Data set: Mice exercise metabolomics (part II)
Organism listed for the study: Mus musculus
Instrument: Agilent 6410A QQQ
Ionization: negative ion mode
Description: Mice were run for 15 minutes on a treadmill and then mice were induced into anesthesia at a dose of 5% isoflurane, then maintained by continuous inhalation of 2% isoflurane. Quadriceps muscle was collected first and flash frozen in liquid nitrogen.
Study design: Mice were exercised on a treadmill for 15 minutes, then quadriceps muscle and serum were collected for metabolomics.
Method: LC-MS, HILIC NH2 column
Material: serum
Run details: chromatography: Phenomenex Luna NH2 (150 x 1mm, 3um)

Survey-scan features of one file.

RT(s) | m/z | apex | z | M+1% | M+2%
178 | 248.973 | 7.4e3 | - | - | -
181 | 258.928 | 2.6e3 | - | - | -
182 | 207.078 | 1.2e4 | - | - | -
182 | 261.066 | 3.7e3 | - | - | -
182 | 283.273 | 3.4e3 | - | - | -
183 | 421.233 | 3.2e4 | 1 | 22 | 7
183 | 208.942 | 5.7e3 | - | - | -
195 | 261.058 | 4.5e3 | - | - | -
199 | 265.149 | 2.6e3 | 1 | 18 | -
199 | 197.809 | 2.4e3 | - | - | -
199 | 258.922 | 2.3e3 | - | - | -
200 | 325.185 | 4.9e3 | 1 | 24 | -
206 | 311.171 | 5.2e3 | 1 | 19 | -
208 | 239.069 | 3.9e3 | - | - | -
210 | 337.312 | 4.9e3 | 1 | 26 | -
213 | 248.974 | 7.9e3 | - | - | -
224 | 283.266 | 6.8e4 | 1 | 19 | 2
229 | 281.250 | 3.8e3 | 1 | 27 | -
229 | 285.102 | 3.5e3 | - | - | -
236 | 256.237 | 6.4e3 | 1 | 14 | -
239 | 255.234 | 3.8e4 | - | - | -
241 | 193.055 | 2.3e3 | - | - | -
246 | 241.218 | 2.7e3 | - | - | -
248 | 172.959 | 4.3e3 | - | - | -
255 | 395.292 | 2.6e3 | 1 | 32 | -
257 | 227.203 | 3.5e3 | 1 | 20 | -
259 | 232.926 | 3.0e3 | - | - | -
261 | 239.129 | 4.5e3 | 1 | 20 | -
271 | 213.188 | 2.3e3 | - | - | -
272 | 258.923 | 2.3e3 | - | - | -
281 | 199.172 | 2.9e3 | - | - | -
298 | 294.180 | 3.5e3 | - | - | -
302 | 330.157 | 2.4e3 | - | - | -
306 | 220.148 | 2.5e3 | - | - | -
309 | 331.151 | 3.7e3 | 1 | 26 | -
309 | 236.107 | 3.1e3 | 1 | 22 | -
310 | 293.177 | 2.9e4 | 1 | 19 | 3
310 | 221.156 | 3.7e3 | 1 | 18 | -
312 | 329.154 | 9.6e3 | - | - | -
326 | 171.140 | 2.6e3 | - | - | -
356 | 157.125 | 8.0e3 | - | - | -
377 | 210.933 | 3.1e3 | - | - | -
379 | 258.922 | 2.3e3 | 1 | 18 | -
379 | 134.896 | 2.2e3 | - | - | -
388 | 285.102 | 3.6e3 | - | - | -
391 | 143.109 | 4.9e3 | - | - | -
399 | 176.047 | 2.3e3 | - | - | -
423 | 141.018 | 3.1e3 | - | - | -
424 | 207.071 | 1.2e4 | - | - | -
432 | 225.112 | 2.8e3 | - | - | -
433 | 175.044 | 1.6e4 | - | - | -
439 | 176.046 | 2.2e3 | - | - | -
441 | 115.078 | 6.0e3 | - | - | -
450 | 193.056 | 2.5e3 | - | - | -
453 | 242.178 | 3.1e4 | 1 | 16 | 1
453 | 278.154 | 5.6e3 | 1 | 17 | 35
470 | 274.053 | 2.5e3 | - | - | -
477 | 228.163 | 3.1e3 | 1 | 15 | -
490 | 121.032 | 2.3e3 | - | - | -
500 | 249.038 | 6.2e3 | - | - | -
502 | 210.933 | 3.1e3 | - | - | -
511 | 247.042 | 1.4e4 | - | - | -
513 | 285.102 | 2.8e3 | - | - | -
517 | 141.018 | 3.6e3 | - | - | -
518 | 981.019 | 1.2e4 | - | - | -
521 | 208.936 | 7.2e3 | - | - | -
521 | 248.046 | 2.2e3 | - | - | -
524 | 286.913 | 2.3e3 | - | - | -
527 | 195.812 | 2.2e3 | - | - | -
528 | 966.000 | 5.8e3 | - | - | -
529 | 197.809 | 2.5e3 | - | - | -
529 | 134.897 | 2.4e3 | - | - | -
532 | 232.926 | 3.6e3 | - | - | -
534 | 980.017 | 5.6e4 | - | - | -
534 | 955.972 | 2.5e4 | - | - | -
537 | 208.941 | 6.8e3 | - | - | -
538 | 255.240 | 6.8e3 | - | - | -
538 | 274.059 | 2.2e3 | - | - | -
539 | 249.044 | 6.0e3 | - | - | -
539 | 285.107 | 2.4e3 | - | - | -
540 | 207.075 | 8.8e3 | - | - | -
543 | 207.071 | 7.9e3 | - | - | -
544 | 172.959 | 3.8e3 | - | - | -
547 | 175.045 | 1.2e4 | - | - | -
548 | 255.234 | 6.8e3 | 1 | 19 | -
548 | 210.932 | 3.2e3 | - | - | -
549 | 955.972 | 1.8e4 | - | - | -
549 | 283.265 | 3.2e3 | - | - | -
551 | 996.011 | 3.5e3 | - | - | -
552 | 957.970 | 6.0e3 | - | - | -
556 | 197.808 | 2.8e3 | - | - | -
558 | 285.102 | 2.3e3 | 1 | 26 | -
561 | 274.053 | 2.6e3 | - | - | -
564 | 261.058 | 4.6e3 | 1 | 17 | -
565 | 247.042 | 1.6e4 | - | - | -
567 | 258.922 | 3.6e3 | - | - | -
567 | 330.920 | 2.4e3 | 1 | 33 | 50
568 | 249.038 | 7.2e3 | - | - | -
569 | 312.909 | 2.2e3 | - | - | -
570 | 157.125 | 2.6e3 | - | - | -
